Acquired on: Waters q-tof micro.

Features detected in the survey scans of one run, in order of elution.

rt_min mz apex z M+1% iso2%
7.54 1058.852 3.8e3 1 87 -
7.54 1059.849 2.7e3 - - -
7.54 834.749 1.6e3 1 45 -
7.54 823.679 2.4e3 - - -
7.54 688.599 2.0e3 1 61 -
7.54 873.774 1.7e3 - - -
7.54 903.719 1.5e3 1 40 -
7.55 978.762 2.8e3 - - -
7.55 709.520 2.0e3 - - -
7.55 849.698 5.2e3 1 67 20
7.55 806.723 4.7e3 1 65 -
7.55 785.666 3.6e3 - - -
7.55 693.557 3.0e3 1 57 -
7.55 918.700 2.2e3 1 62 -
7.55 964.816 1.7e3 - - -
7.55 1014.837 1.5e3 - - -
7.56 899.783 2.6e3 - - -
7.56 807.740 2.5e3 1 67 24
7.56 811.680 2.4e3 - - -
7.56 987.812 2.1e3 - - -
7.56 949.816 1.9e3 - - -
7.56 792.719 1.4e3 - - -
7.56 602.530 1.4e3 - - -
7.56 785.657 2.5e3 - - -
7.56 901.727 6.4e3 - - -
7.56 780.709 6.2e3 1 56 -
7.56 927.741 4.5e3 1 76 -
7.56 950.811 2.3e3 - - -
7.56 786.677 1.9e3 - - -
7.56 908.768 1.6e3 - - -
7.57 1032.839 1.0e4 1 69 -
7.57 754.691 3.3e3 1 65 18
7.57 888.777 2.7e3 1 63 -
7.57 884.761 1.4e3 - - -
7.58 338.343 3.7e3 - - -
7.58 833.739 2.5e3 - - -
7.58 859.753 2.2e3 - - -
7.58 1034.851 1.1e4 1 66 23
7.58 383.353 3.2e3 - - -
7.58 858.751 2.0e3 - - -
7.58 698.665 2.0e3 1 33 -
7.58 925.798 1.8e3 - - -
7.58 149.024 5.5e3 1 14 -
7.58 1004.794 2.6e3 1 51 -
7.58 820.731 1.4e3 - - -
7.59 832.737 3.0e3 - - -
7.59 1060.865 2.0e3 1 66 -
7.59 792.705 1.5e3 - - -
7.59 384.360 1.4e3 - - -
7.59 665.459 1.4e3 - - -
7.59 998.817 3.7e3 1 78 38
7.59 979.789 1.9e3 - - -
7.61 226.954 1.8e3 - - -
7.61 1014.853 1.6e3 - - -
7.61 69.070 1.7e3 - - -
7.62 593.512 2.5e3 - - -
7.62 314.296 1.4e3 - - -
7.62 219.211 1.1e4 1 18 -
7.62 217.196 8.3e3 - - -
7.62 386.379 4.9e3 1 39 -
7.62 285.258 3.5e3 1 25 -
7.62 177.164 3.4e3 - - -
7.62 271.242 2.5e3 - - -
7.62 569.533 2.3e3 1 47 -
7.62 608.487 1.6e3 - - -
7.62 1176.003 1.6e3 1 51 -
7.62 1164.043 1.5e3 - - -
7.62 470.434 1.5e3 1 38 -
7.62 1159.092 1.4e3 - - -
7.62 229.196 9.2e3 1 19 -
7.62 205.195 8.6e3 1 16 -
7.62 109.101 8.2e3 1 11 -
7.62 193.195 5.7e3 1 17 -
7.62 95.086 5.7e3 1 11 -
7.62 201.164 5.0e3 - - -
7.62 151.148 3.6e3 - - -
7.62 133.102 3.6e3 - - -
7.62 234.230 3.0e3 - - -
7.62 83.086 1.9e3 - - -
7.62 125.133 1.7e3 - - -
7.63 273.259 1.0e4 1 21 -
7.63 871.758 9.3e3 - - -
7.63 247.242 8.5e3 - - -
7.63 121.102 6.5e3 1 12 -
7.63 369.663 5.3e3 - - -
7.63 245.226 4.8e3 1 17 -
7.63 313.289 4.6e3 1 30 -
7.63 137.133 3.9e3 1 13 -
7.63 369.561 3.1e3 - - -
7.63 81.070 3.1e3 - - -
7.63 299.274 3.1e3 - - -
7.63 191.180 2.5e3 1 20 -
7.63 119.086 2.4e3 - - -
7.63 159.119 1.7e3 - - -
7.63 93.071 1.5e3 - - -
7.63 163.148 8.1e3 - - -
7.63 179.180 6.3e3 1 13 -
7.63 123.117 5.8e3 1 9 -
7.63 244.213 5.2e3 - - -
7.63 165.164 4.7e3 - - -
